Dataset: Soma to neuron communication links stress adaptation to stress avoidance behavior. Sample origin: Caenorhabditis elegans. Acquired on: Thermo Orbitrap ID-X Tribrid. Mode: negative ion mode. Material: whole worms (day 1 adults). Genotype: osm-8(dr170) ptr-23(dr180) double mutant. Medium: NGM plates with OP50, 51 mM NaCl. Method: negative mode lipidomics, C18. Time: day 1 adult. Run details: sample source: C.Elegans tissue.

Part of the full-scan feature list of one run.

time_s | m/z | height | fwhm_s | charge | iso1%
1251 | 273.9785 | 4.1e4 | 108 | - | -
1252 | 916.8326 | 9.6e4 | 3 | 1 | 61
1252 | 977.7801 | 4.6e4 | 4 | 1 | 71
1254 | 927.7645 | 6.1e4 | 4 | 1 | 69
1254 | 960.8583 | 8.8e4 | 3 | 1 | 84
1256 | 930.8484 | 4.1e4 | 4 | 1 | 79
1256 | 255.2361 | 6.4e4 | 19 | - | -
1258 | 283.2552 | 4.1e4 | 10 | - | -
1260 | 901.7489 | 7.5e4 | 4 | 1 | 68
1261 | 283.2556 | 4.5e4 | 7 | - | -
1262 | 915.7644 | 1.0e5 | 4 | 1 | 63
1264 | 944.8634 | 4.7e4 | 3 | 1 | 65
1264 | 929.7801 | 1.0e5 | 4 | 1 | 65
1266 | 903.7649 | 4.7e4 | 4 | 1 | 64
1266 | 955.7959 | 3.9e4 | 5 | 1 | 69
1269 | 917.7800 | 5.2e4 | 3 | 1 | 58
1271 | 929.7803 | 1.1e5 | 4 | 1 | 53
1273 | 943.7955 | 1.4e5 | 3 | 1 | 84
1274 | 283.2554 | 4.2e4 | 15 | - | -
1275 | 990.6257 | 2.5e5 | 3 | 1 | 52
1275 | 341.1453 | 4.9e4 | 67 | - | -
1276 | 958.8147 | 4.2e4 | 5 | 1 | 41
1277 | 931.7959 | 5.3e4 | 4 | 1 | 92
1278 | 250.1447 | 4.5e4 | 184 | - | -
1278 | 368.2414 | 5.7e4 | 14 | - | -
1279 | 287.9834 | 4.4e4 | 14 | - | -
1280 | 310.2022 | 1.9e5 | 108 | 1 | 27
1280 | 350.0095 | 1.7e5 | 59 | 1 | 16
1280 | 288.0024 | 5.7e4 | 34 | - | -
1281 | 957.8114 | 5.7e4 | 9 | - | -
1281 | 293.1756 | 3.5e5 | 252 | - | -
1281 | 289.9981 | 1.4e5 | 193 | - | -
1281 | 286.0360 | 6.1e4 | 56 | - | -
1281 | 283.2546 | 4.6e4 | 9 | - | -
1281 | 512.2442 | 4.2e4 | 10 | - | -
1282 | 1021.8638 | 3.5e5 | 6 | 1 | 79
1284 | 289.9925 | 1.7e5 | 192 | - | -
1284 | 971.8271 | 8.3e4 | 4 | 1 | 51
1284 | 305.9867 | 7.1e4 | 35 | 1 | 20
1284 | 285.9997 | 3.0e5 | 201 | - | -
1284 | 283.2553 | 4.2e4 | 6 | - | -
1284 | 1018.6571 | 1.3e5 | 3 | 1 | 50
1285 | 283.2553 | 4.1e4 | 8 | - | -
1290 | 287.9839 | 4.0e4 | 7 | - | -
1291 | 288.9979 | 3.1e5 | 224 | - | -
1291 | 288.0044 | 4.3e4 | 70 | - | -
1292 | 289.0341 | 7.8e4 | 72 | - | -
1294 | 1046.6881 | 6.5e4 | 4 | 1 | 52
1294 | 1194.0108 | 4.6e4 | 7 | - | -
1295 | 283.2547 | 5.1e4 | 6 | - | -
1295 | 263.9496 | 2.0e5 | 68 | - | -
1297 | 265.9467 | 7.1e4 | 49 | - | -
1297 | 990.8328 | 6.6e4 | 5 | 1 | 56
1297 | 372.9715 | 6.9e4 | 108 | - | -
1297 | 353.1964 | 5.1e4 | 34 | - | -
1298 | 283.2545 | 4.9e4 | 9 | - | -
1300 | 432.9532 | 9.5e4 | 63 | - | -
1301 | 368.2415 | 4.0e4 | 19 | - | -
1302 | 1224.0491 | 4.3e4 | 6 | - | -
1303 | 1222.0425 | 1.2e5 | 6 | 1 | 77
1304 | 1004.8486 | 4.9e4 | 6 | 1 | 60
1304 | 270.2518 | 4.9e4 | 104 | - | -
1304 | 346.2596 | 1.6e5 | 221 | - | -
1305 | 474.9638 | 5.0e4 | 100 | - | -
1306 | 1018.8642 | 4.7e4 | 5 | 1 | 68
1309 | 283.2542 | 5.1e4 | 17 | - | -
1310 | 257.9471 | 4.2e4 | 103 | - | -
1311 | 1304.1661 | 1.1e5 | 4 | 1 | 93
1311 | 1307.1385 | 8.1e4 | 4 | 1 | 122
1311 | 1280.1217 | 4.7e4 | 4 | 1 | 81
1311 | 1250.0734 | 1.0e5 | 7 | 1 | 91
1311 | 683.1007 | 7.2e4 | 355 | - | -
1312 | 285.2711 | 1.3e5 | 173 | - | -
1312 | 341.9656 | 1.1e5 | 100 | - | -
1313 | 391.3056 | 7.6e4 | 287 | - | -
1313 | 290.9686 | 3.0e5 | 108 | 1 | 6
1314 | 283.2551 | 6.4e4 | 23 | - | -
1314 | 283.2741 | 5.7e4 | 90 | - | -
1315 | 369.2827 | 9.4e4 | 137 | - | -
1318 | 255.2241 | 3.9e4 | 23 | - | -
1318 | 255.2362 | 6.2e4 | 3 | - | -
1319 | 292.1917 | 9.9e4 | 424 | - | -
1319 | 389.2916 | 7.9e4 | 192 | - | -
1320 | 418.3252 | 4.7e4 | 84 | - | -
1321 | 399.3296 | 4.6e4 | 162 | - | -
1322 | 347.2629 | 4.0e4 | 104 | - | -
1323 | 283.2559 | 6.1e4 | 6 | - | -
1327 | 297.9891 | 5.0e4 | 141 | - | -
1327 | 369.3007 | 4.3e4 | 63 | - | -
1328 | 417.3218 | 1.6e5 | 239 | - | -
1331 | 283.2536 | 4.4e4 | 4 | - | -
1333 | 385.3141 | 5.7e4 | 184 | - | -
1337 | 283.2724 | 5.3e4 | 10 | - | -
1337 | 325.1842 | 5.9e4 | 196 | - | -
1337 | 391.2884 | 5.2e4 | 166 | - | -
1339 | 283.2543 | 4.9e4 | 13 | - | -
1341 | 275.1651 | 4.6e4 | 99 | - | -
1351 | 283.2559 | 6.1e4 | 11 | - | -
1354 | 265.1479 | 5.7e4 | 247 | - | -
1358 | 508.3570 | 4.0e4 | 162 | - | -
1361 | 283.2557 | 5.0e4 | 7 | - | -
1362 | 311.1685 | 5.6e4 | 216 | - | -
1363 | 299.2015 | 9.3e4 | 211 | - | -
1363 | 283.2541 | 5.5e4 | 12 | - | -
1364 | 507.3540 | 1.2e5 | 287 | - | -
1365 | 301.2171 | 6.6e4 | 252 | - | -
1368 | 277.1808 | 1.5e5 | 286 | - | -
1368 | 613.5593 | 5.1e4 | 115 | 1 | 40
1373 | 283.2544 | 5.3e4 | 13 | - | -
1375 | 287.9982 | 5.7e4 | 6 | - | -
1376 | 473.2177 | 4.4e4 | 173 | - | -
1376 | 283.2558 | 5.2e4 | 7 | - | -
1380 | 283.2544 | 4.9e4 | 8 | - | -
1384 | 451.3247 | 9.1e4 | 273 | - | -
1384 | 283.2560 | 6.0e4 | 6 | - | -
1388 | 283.2744 | 5.0e4 | 48 | - | -
1390 | 283.2536 | 4.6e4 | 5 | - | -
1399 | 387.9556 | 5.3e4 | 273 | - | -
1400 | 283.2560 | 5.9e4 | 14 | - | -
1405 | 283.2549 | 4.0e4 | 4 | - | -
1406 | 283.2745 | 4.9e4 | 100 | - | -
1410 | 283.2544 | 4.9e4 | 10 | - | -
1410 | 283.2559 | 6.1e4 | 4 | - | -
1414 | 283.2545 | 4.8e4 | 14 | - | -
1415 | 463.3456 | 7.2e4 | 269 | - | -
1416 | 283.2551 | 6.1e4 | 17 | - | -
1428 | 283.2559 | 5.1e4 | 8 | - | -
1435 | 283.2550 | 5.4e4 | 7 | - | -
1442 | 283.2558 | 4.5e4 | 4 | - | -
1445 | 283.2544 | 4.6e4 | 10 | - | -
1459 | 283.2544 | 4.3e4 | 14 | - | -
1462 | 283.2555 | 4.8e4 | 16 | - | -
1462 | 265.0481 | 1.6e5 | 278 | - | -
1467 | 283.2559 | 4.9e4 | 6 | - | -
1471 | 283.2551 | 5.9e4 | 8 | - | -
1477 | 283.2558 | 5.1e4 | 17 | - | -
1483 | 283.2724 | 3.9e4 | 12 | - | -
1483 | 365.2671 | 2.8e5 | 266 | - | -
1488 | 366.2704 | 6.8e4 | 238 | - | -
1489 | 283.2559 | 4.4e4 | 4 | - | -
1498 | 283.2556 | 4.3e4 | 13 | - | -
1503 | 283.2550 | 4.3e4 | 12 | - | -
1507 | 283.2556 | 4.3e4 | 12 | - | -
1512 | 419.2388 | 6.1e4 | 172 | - | -
1514 | 283.2551 | 4.4e4 | 11 | - | -
1519 | 337.2359 | 1.6e5 | 243 | - | -
1520 | 447.9591 | 4.5e4 | 101 | - | -
1521 | 283.2556 | 5.0e4 | 12 | - | -
1523 | 338.2393 | 4.1e4 | 141 | - | -
1528 | 283.2559 | 5.8e4 | 6 | - | -
1531 | 283.2555 | 4.8e4 | 14 | - | -
1543 | 283.2560 | 4.7e4 | 7 | - | -
1546 | 447.2701 | 1.0e5 | 180 | - | -
1548 | 283.2557 | 4.4e4 | 3 | - | -
1550 | 365.9559 | 5.5e4 | 157 | - | -
1550 | 283.9530 | 4.9e4 | 66 | - | -
1550 | 283.2546 | 4.0e4 | 7 | - | -
1550 | 285.0356 | 1.4e5 | 227 | - | -
1552 | 280.9786 | 8.8e4 | 143 | - | -
1562 | 474.9779 | 4.4e4 | 109 | - | -
1562 | 292.0249 | 7.4e4 | 292 | - | -
1563 | 392.9749 | 5.6e4 | 141 | - | -
1564 | 283.2559 | 5.0e4 | 8 | - | -
1565 | 390.0004 | 1.5e5 | 162 | - | -
1567 | 367.0385 | 1.7e5 | 207 | - | -
1567 | 452.0161 | 5.2e4 | 111 | - | -
1567 | 283.2559 | 3.9e4 | 4 | - | -
1569 | 529.2735 | 3.9e4 | 90 | - | -
1570 | 283.2561 | 4.3e4 | 3 | - | -
1574 | 283.2560 | 4.7e4 | 2 | - | -
1579 | 444.9844 | 5.7e4 | 85 | - | -
1580 | 449.0416 | 1.3e5 | 159 | 1 | 20
1580 | 307.9976 | 9.7e4 | 151 | - | -
1580 | 531.0447 | 8.7e4 | 21 | - | -
1580 | 613.0479 | 6.9e4 | 8 | - | -
1580 | 695.0508 | 5.0e4 | 5 | - | -
1580 | 373.0102 | 2.1e5 | 6 | - | -
1580 | 481.9823 | 1.8e5 | 6 | - | -
1580 | 537.0167 | 1.5e5 | 6 | - | -
1580 | 455.0134 | 1.4e5 | 6 | - | -
1580 | 317.9767 | 1.4e5 | 8 | - | -
1580 | 472.0036 | 1.3e5 | 64 | - | -
1580 | 399.9793 | 1.3e5 | 6 | - | -
1580 | 554.0066 | 1.2e5 | 8 | - | -
1580 | 369.9971 | 1.0e5 | 228 | - | -
1580 | 619.0193 | 9.7e4 | 5 | - | -
1580 | 362.9815 | 8.3e4 | 145 | - | -
1580 | 701.0222 | 7.8e4 | 4 | - | -
1580 | 381.0090 | 7.4e4 | 6 | - | -
1580 | 636.0096 | 7.0e4 | 6 | - | -
1580 | 485.0239 | 6.4e4 | 8 | - | -
1580 | 255.0485 | 5.9e4 | 8 | - | -
1580 | 401.0051 | 5.8e4 | 6 | - | -
1580 | 718.0128 | 5.7e4 | 5 | - | -
1580 | 567.0272 | 5.5e4 | 8 | - | -
1580 | 526.9880 | 5.2e4 | 8 | - | -
1580 | 294.9869 | 4.3e4 | 107 | - | -
1580 | 491.2859 | 4.0e4 | 8 | - | -
1582 | 797.0408 | 2.2e5 | 6 | - | -
1582 | 291.0074 | 2.0e5 | 7 | - | -
